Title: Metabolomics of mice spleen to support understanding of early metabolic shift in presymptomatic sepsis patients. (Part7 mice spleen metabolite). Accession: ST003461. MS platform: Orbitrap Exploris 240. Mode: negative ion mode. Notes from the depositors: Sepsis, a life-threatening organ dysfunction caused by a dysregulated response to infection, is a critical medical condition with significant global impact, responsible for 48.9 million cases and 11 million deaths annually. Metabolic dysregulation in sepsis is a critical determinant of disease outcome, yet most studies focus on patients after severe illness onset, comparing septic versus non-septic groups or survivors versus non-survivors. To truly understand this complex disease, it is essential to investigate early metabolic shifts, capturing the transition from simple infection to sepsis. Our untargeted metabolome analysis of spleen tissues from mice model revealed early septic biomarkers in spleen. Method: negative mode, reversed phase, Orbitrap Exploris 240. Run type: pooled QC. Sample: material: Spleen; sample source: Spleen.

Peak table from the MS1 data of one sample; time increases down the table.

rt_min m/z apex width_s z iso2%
5.41 681.861 6.9e4 3 2 -
5.41 193.877 6.5e4 8 - -
5.41 192.993 6.5e4 11 - -
5.41 153.900 6.2e4 8 - -
5.41 373.221 6.0e4 3 - -
5.41 197.890 5.9e4 7 - -
5.41 320.886 5.8e4 9 - -
5.41 308.864 5.7e4 8 - -
5.41 149.887 5.6e4 10 - -
5.42 283.068 4.1e5 3 - -
5.42 215.868 3.7e5 5 - -
5.42 217.866 2.4e5 5 - -
5.42 127.870 2.3e5 4 - -
5.42 211.918 1.4e5 5 - -
5.42 219.845 1.4e5 8 - -
5.42 187.861 1.3e5 7 - -
5.42 197.902 1.2e5 5 - -
5.42 221.843 9.3e4 5 - -
5.42 207.837 9.2e4 4 - -
5.42 205.840 9.1e4 4 - -
5.42 138.907 8.5e4 9 - -
5.42 123.902 6.9e4 8 - -
5.42 240.855 5.6e4 7 - -
5.43 389.984 5.0e5 3 1 63
5.43 400.013 4.5e5 3 1 30
5.43 410.042 3.7e5 3 - -
5.43 226.120 2.5e5 3 - -
5.43 343.235 2.0e5 3 1 -
5.43 459.930 1.8e5 3 1 58
5.43 479.988 1.5e5 3 - -
5.43 469.959 1.3e5 3 - -
5.43 221.093 1.2e5 3 - -
5.43 470.238 1.1e5 3 1 -
5.43 365.044 9.5e4 3 - -
5.43 355.015 6.5e4 3 - -
5.43 372.139 6.2e4 3 - -
5.43 304.151 5.8e4 2 - -
5.44 581.269 2.6e5 3 1 -
5.44 233.097 2.1e5 3 - -
5.44 696.297 1.7e5 3 1 -
5.44 745.375 1.0e5 3 - -
5.44 357.961 9.8e4 3 - -
5.44 294.123 9.8e4 3 - -
5.44 379.112 9.6e4 3 - -
5.44 391.235 9.1e4 3 - -
5.44 932.461 8.5e4 3 - -
5.44 434.990 7.3e4 3 - -
5.44 321.985 6.7e4 3 - -
5.44 359.958 6.5e4 3 - -
5.45 443.263 4.4e5 3 - -
5.45 296.100 4.3e5 3 - -
5.45 395.017 3.9e5 3 - -
5.45 479.239 3.9e5 3 1 30
5.45 489.268 3.3e5 3 - -
5.45 384.988 2.9e5 3 - -
5.45 341.085 2.6e5 3 1 -
5.45 286.071 2.2e5 3 - -
5.45 506.258 1.8e5 3 - -
5.45 381.155 1.5e5 3 - -
5.45 274.141 1.5e5 3 - -
5.45 364.088 1.3e5 3 - -
5.45 374.960 1.3e5 3 - -
5.45 557.256 1.1e5 2 - -
5.45 459.171 1.1e5 3 - -
5.45 481.079 8.9e4 3 - -
5.45 376.956 8.7e4 3 - -
5.45 386.985 8.0e4 3 1 -
5.46 316.188 4.5e5 4 1 -
5.46 245.114 3.0e5 3 - -
5.46 450.149 3.0e5 3 - -
5.46 379.024 2.9e5 3 1 20
5.46 378.016 2.5e5 3 - -
5.46 258.146 1.7e5 3 - -
5.46 403.964 1.5e5 3 - -
5.46 367.987 1.4e5 3 - -
5.46 718.380 1.3e5 3 1 -
5.46 357.214 1.1e5 2 - -
5.46 405.961 9.9e4 3 - -
5.46 430.181 8.6e4 3 - -
5.46 471.051 8.5e4 3 - -
5.46 347.086 8.5e4 3 - -
5.46 673.353 6.9e4 3 - -
5.46 461.022 6.7e4 3 - -
5.46 297.059 6.4e4 3 - -
5.46 426.053 6.4e4 3 - -
5.46 368.994 5.9e4 3 - -
5.46 413.993 5.8e4 3 - -
5.47 213.088 4.0e5 3 - -
5.47 359.183 1.9e5 3 - -
5.47 390.037 6.0e4 3 - -
5.49 162.839 4.5e5 9 - -
5.49 160.842 4.3e5 9 - -
5.49 189.858 7.5e4 9 - -
5.49 338.184 7.4e4 3 - -
5.49 170.833 6.7e4 7 - -
5.49 346.162 5.7e4 8 - -
5.50 307.016 1.3e5 3 - -
5.50 416.252 1.1e5 5 - -
5.50 322.154 9.6e4 3 - -
5.50 385.032 6.6e4 3 - -
5.50 363.050 6.5e4 4 - -
5.51 308.024 3.2e5 4 1 43
5.51 528.268 3.2e5 2 - -
5.51 352.100 2.4e5 3 - -
5.51 744.390 1.6e5 3 - -
5.51 272.125 1.5e5 3 - -
5.51 706.906 1.0e5 3 - -
5.51 475.983 9.5e4 4 - -
5.51 299.992 9.5e4 3 - -
5.51 776.359 9.1e4 3 - -
5.52 640.253 3.9e5 3 1 -
5.52 459.210 3.1e5 2 - -
5.52 371.109 2.0e5 2 - -
5.52 399.083 1.8e5 5 - -
5.52 297.995 1.6e5 4 - -
5.52 461.221 1.6e5 3 - -
5.52 503.101 1.6e5 3 - -
5.52 617.298 1.5e5 3 - -
5.52 638.363 1.4e5 3 - -
5.52 443.162 1.2e5 3 - -
5.52 435.147 1.1e5 3 - -
5.52 463.983 9.8e4 3 - -
5.52 154.089 8.7e4 3 - -
5.52 467.124 8.0e4 3 - -
5.52 240.110 7.3e4 3 - -
5.52 180.034 7.0e4 7 - -
5.52 266.083 6.6e4 3 - -
5.52 199.007 6.2e4 9 - -
5.53 357.052 4.1e5 3 1 26
5.53 536.085 3.4e5 3 1 -
5.53 125.036 2.5e5 4 - -
5.53 329.057 2.2e5 3 - -
5.53 242.080 1.4e5 3 - -
5.53 341.008 1.2e5 3 - -
5.53 553.137 1.2e5 3 - -
5.53 171.116 1.2e5 3 - -
5.53 300.066 9.7e4 5 - -
5.53 302.080 9.0e4 3 - -
5.53 388.173 8.8e4 3 - -
5.53 486.939 8.6e4 3 - -
5.53 151.051 8.6e4 3 - -
5.53 110.976 8.4e4 4 - -
5.53 203.087 7.9e4 3 - -
5.53 357.226 7.8e4 3 - -
5.53 331.115 7.6e4 5 - -
5.53 201.071 7.2e4 3 - -
5.53 360.177 6.8e4 5 - -
5.53 512.123 5.8e4 3 - -
5.53 331.053 5.7e4 3 - -
5.54 365.948 4.9e5 4 - -
5.54 367.945 2.9e5 4 - -
5.54 267.080 2.7e5 4 - -
5.54 572.062 2.4e5 3 - -
5.54 162.982 1.5e5 6 - -
5.54 405.073 1.1e5 5 - -
5.54 384.010 1.0e5 3 - -
5.54 288.157 8.9e4 3 - -
5.54 401.925 7.8e4 3 - -
5.54 435.988 6.7e4 3 - -
5.54 373.981 5.9e4 3 - -
5.55 436.118 4.8e5 3 - -
5.55 482.124 2.8e5 3 - -
5.55 437.124 2.4e5 3 - -
5.55 495.051 1.6e5 2 - -
5.55 332.183 1.1e5 3 - -
5.55 401.215 9.5e4 3 - -
5.55 392.128 7.8e4 3 - -
5.55 723.308 6.7e4 5 - -
5.55 301.152 6.0e4 5 - -
5.55 427.096 5.6e4 3 - -
5.56 371.266 3.4e5 3 - -
5.56 601.197 2.7e5 2 - -
5.56 274.141 2.6e5 3 - -
5.56 375.225 2.3e5 3 - -
5.56 625.156 1.7e5 2 - -
5.56 496.055 1.3e5 4 - -
5.56 455.214 9.9e4 5 - -
5.56 472.289 9.5e4 3 - -
5.56 575.006 9.0e4 3 - -
5.56 187.109 6.2e4 6 - -
5.57 351.005 4.6e5 3 1 -
5.57 384.078 4.6e5 3 1 -
5.57 147.045 4.5e5 3 - -
5.57 289.944 3.8e5 3 1 59
5.57 89.024 3.5e5 26 - -
5.57 302.172 3.1e5 3 - -
5.57 810.339 2.9e5 3 1 -
5.57 418.039 2.9e5 3 - -
5.57 467.933 2.4e5 4 1 -
5.57 426.073 2.3e5 3 1 -
5.57 365.196 2.2e5 3 - -
5.57 583.118 2.1e5 3 - -
5.57 232.931 2.1e5 4 1 -
5.57 497.064 2.1e5 3 1 -
5.57 318.167 2.0e5 3 - -
5.57 213.124 2.0e5 7 - -
5.57 329.220 1.9e5 3 - -
5.57 318.010 1.6e5 3 - -
5.57 232.059 1.3e5 3 - -
5.57 229.937 1.3e5 4 - -
5.57 157.931 1.2e5 3 - -
5.57 399.114 1.0e5 3 - -
5.57 472.078 1.0e5 3 - -
5.57 294.030 9.5e4 3 - -
5.57 143.952 8.5e4 5 - -
5.57 253.968 8.5e4 3 - -
5.57 374.049 6.8e4 3 - -
5.57 282.007 6.4e4 4 - -
5.57 315.167 6.0e4 5 - -
5.57 191.020 5.8e4 6 - -
5.58 676.188 3.8e5 3 - -
5.58 501.080 3.7e5 3 - -
5.58 265.004 3.3e5 4 - -
5.58 244.130 2.5e5 3 - -
5.58 388.199 2.2e5 3 - -
5.58 796.264 1.9e5 3 - -
5.58 542.061 1.8e5 4 1 -
5.58 332.146 1.4e5 3 - -
5.58 359.194 1.4e5 3 - -
5.58 371.242 1.0e5 3 - -
5.58 254.976 8.7e4 4 - -
5.58 388.040 8.4e4 3 - -
5.58 377.989 8.3e4 5 - -
5.58 312.951 8.2e4 5 - -
5.58 245.097 7.2e4 19 - -
5.58 308.007 7.0e4 3 - -
5.58 322.980 6.9e4 4 - -
5.58 280.041 5.8e4 3 - -
5.59 361.105 3.7e5 3 - -
5.59 733.429 3.5e5 2 - -
5.59 302.136 2.0e5 3 - -
5.59 337.008 1.7e5 3 - -
5.59 347.037 1.6e5 3 - -
5.59 584.121 1.4e5 3 1 -
5.59 579.096 9.5e4 3 - -
5.59 315.100 9.1e4 3 - -
5.59 455.932 8.9e4 5 - -
5.59 367.960 8.2e4 5 - -
5.59 355.000 8.1e4 4 - -
5.59 372.985 8.0e4 3 - -
5.59 339.005 7.8e4 3 - -
5.59 845.438 7.1e4 3 - -
5.59 374.981 6.3e4 3 - -
5.59 306.999 6.2e4 5 - -
5.59 300.963 5.8e4 3 - -
5.60 382.006 4.9e5 3 1 39
5.60 544.293 3.1e5 3 1 -
5.60 553.292 3.0e5 3 2 -
5.60 534.297 2.4e5 3 - -
5.60 371.977 1.8e5 3 - -
5.60 298.966 1.6e5 3 - -
5.60 373.974 1.1e5 3 - -
5.60 415.231 9.4e4 2 - -
5.60 376.981 9.2e4 3 - -
5.60 466.242 8.0e4 3 - -
5.60 600.372 7.5e4 2 - -
5.60 471.295 6.5e4 3 - -
5.60 390.039 6.3e4 3 - -
5.62 322.154 1.9e5 3 - -
5.62 349.173 1.0e5 3 - -
5.62 530.208 8.8e4 2 - -
5.62 143.935 8.4e4 7 - -
5.62 452.192 6.2e4 3 - -
5.63 258.146 3.7e5 5 1 -
5.63 215.868 2.2e5 5 - -
5.63 316.152 2.1e5 4 1 -
5.63 127.870 1.4e5 5 - -
5.63 157.872 1.0e5 17 - -
5.63 197.902 8.6e4 12 - -
5.63 465.121 7.4e4 3 - -
5.63 248.887 7.2e4 5 - -
5.63 809.380 6.8e4 3 - -
5.63 207.837 6.1e4 4 - -
5.64 346.047 4.1e5 3 1 -
5.64 160.842 3.7e5 15 - -
5.64 336.018 2.8e5 3 - -
5.64 125.873 2.1e5 5 - -
5.64 207.931 1.9e5 16 - -
5.64 766.349 1.6e5 3 - -
5.64 325.990 1.4e5 3 - -
5.64 217.866 1.4e5 4 - -
5.64 346.209 1.3e5 3 - -
5.64 338.015 1.0e5 3 - -
5.64 327.986 1.0e5 3 - -
5.64 187.861 9.6e4 5 - -
5.64 402.149 9.6e4 3 - -
5.64 256.955 9.1e4 15 - -
5.64 639.177 8.9e4 3 - -
5.64 300.204 8.8e4 3 - -
5.64 301.049 8.8e4 3 - -
5.64 291.021 8.4e4 3 - -
5.64 326.997 8.4e4 3 - -
5.64 300.041 7.6e4 3 - -
5.64 881.376 6.2e4 2 - -
5.64 780.921 6.1e4 3 - -
5.64 221.843 5.9e4 11 - -
5.64 189.858 5.7e4 5 - -
5.65 381.163 3.4e5 3 - -
5.65 318.167 2.5e5 3 - -
5.65 274.141 2.3e5 3 - -
5.65 288.157 1.9e5 3 1 -
5.65 442.032 1.5e5 3 - -
5.65 332.183 1.4e5 3 - -
5.65 520.299 1.4e5 3 - -
5.65 364.173 8.5e4 3 - -
5.65 691.333 7.2e4 3 1 -
5.65 314.136 6.8e4 3 - -
5.66 339.838 5.7e4 5 - -
5.67 317.126 3.5e5 3 1 -
5.67 344.183 2.8e5 3 - -
5.67 609.337 2.3e5 3 1 -
5.67 424.058 1.8e5 3 - -
5.67 393.128 1.8e5 3 - -
5.67 396.127 1.5e5 3 - -
5.67 414.029 1.0e5 3 - -
5.67 379.060 9.0e4 3 - -
5.67 389.183 8.5e4 2 - -
5.67 379.175 7.8e4 3 - -
5.67 457.192 6.0e4 4 - -
5.68 488.158 3.6e5 2 1 -
5.68 497.262 3.5e5 3 - -
5.68 524.135 3.2e5 2 - -
5.68 341.984 3.0e5 3 - -
5.68 317.045 2.4e5 3 - -
5.68 343.981 2.0e5 3 1 -
5.68 272.162 1.8e5 3 - -
5.68 285.107 1.6e5 3 - -
5.68 399.273 1.3e5 3 - -
5.68 292.130 1.1e5 3 - -
5.68 380.230 1.1e5 3 - -
5.68 218.117 1.1e5 3 - -
5.68 319.045 1.0e5 3 - -
5.68 342.992 9.4e4 3 - -
5.68 220.130 9.1e4 3 - -
5.69 399.225 2.3e5 3 - -
5.69 308.005 2.0e5 3 - -
5.69 307.016 1.3e5 3 - -
5.69 436.134 1.1e5 3 - -
5.69 303.120 1.1e5 3 - -
5.69 360.177 1.0e5 3 - -
5.69 329.183 9.0e4 3 - -
5.69 322.141 7.9e4 3 - -
5.69 590.286 7.3e4 2 - -
5.69 514.214 6.8e4 2 - -
5.69 271.039 6.2e4 3 - -
5.69 385.032 6.0e4 3 - -
5.69 314.041 6.0e4 3 - -
5.69 290.115 6.0e4 3 - -
5.69 243.116 5.8e4 3 - -
5.69 352.013 5.6e4 3 - -
5.70 349.152 1.9e5 3 - -
5.70 910.938 7.3e4 3 2 -
5.72 336.859 2.7e5 15 - -
5.72 170.871 1.8e5 15 - -
5.72 137.899 1.6e5 7 - -
5.72 326.830 1.1e5 11 - -
5.72 138.907 9.7e4 14 - -
5.72 167.928 7.4e4 7 - -
5.72 330.167 6.1e4 5 - -
5.72 163.941 5.6e4 27 - -
5.73 430.181 3.1e5 3 1 -
5.73 164.836 1.2e5 16 - -
5.73 896.998 1.1e5 3 2 -
5.73 373.209 1.0e5 3 - -
5.73 346.162 8.0e4 3 - -
5.73 330.052 7.1e4 3 - -
5.73 257.914 7.0e4 15 - -
5.73 320.023 6.9e4 3 - -
5.73 441.176 6.8e4 3 - -
5.73 595.183 6.8e4 3 - -
5.73 352.164 6.3e4 3 - -
5.73 563.245 6.0e4 3 - -
5.73 231.871 5.8e4 9 - -
5.74 344.183 3.5e5 3 1 -
5.74 358.123 3.3e5 3 - -
5.74 102.949 3.2e5 36 - -
5.74 389.053 2.9e5 3 - -
5.74 379.024 2.2e5 3 - -
5.74 338.184 1.9e5 3 - -
5.74 452.177 1.3e5 3 - -
5.74 344.055 1.1e5 3 - -
5.74 368.995 1.0e5 3 - -
5.74 374.160 7.3e4 3 - -
5.74 149.887 7.2e4 6 - -
5.74 370.992 6.6e4 3 - -
5.74 312.118 6.2e4 3 - -
5.74 375.172 5.9e4 3 - -
5.75 904.516 3.8e5 3 2 -
5.75 136.910 2.7e5 15 - -
5.75 227.894 1.8e5 12 - -
5.75 239.903 1.8e5 15 - -
5.75 229.874 1.6e5 9 - -
5.75 211.918 1.3e5 7 - -
5.75 371.266 8.9e4 3 - -
5.75 131.035 8.2e4 3 - -
5.75 483.222 7.9e4 2 - -
5.75 219.845 7.6e4 7 - -
5.75 248.887 6.4e4 6 - -
5.75 123.902 6.0e4 6 - -
5.76 580.285 3.7e5 3 1 -
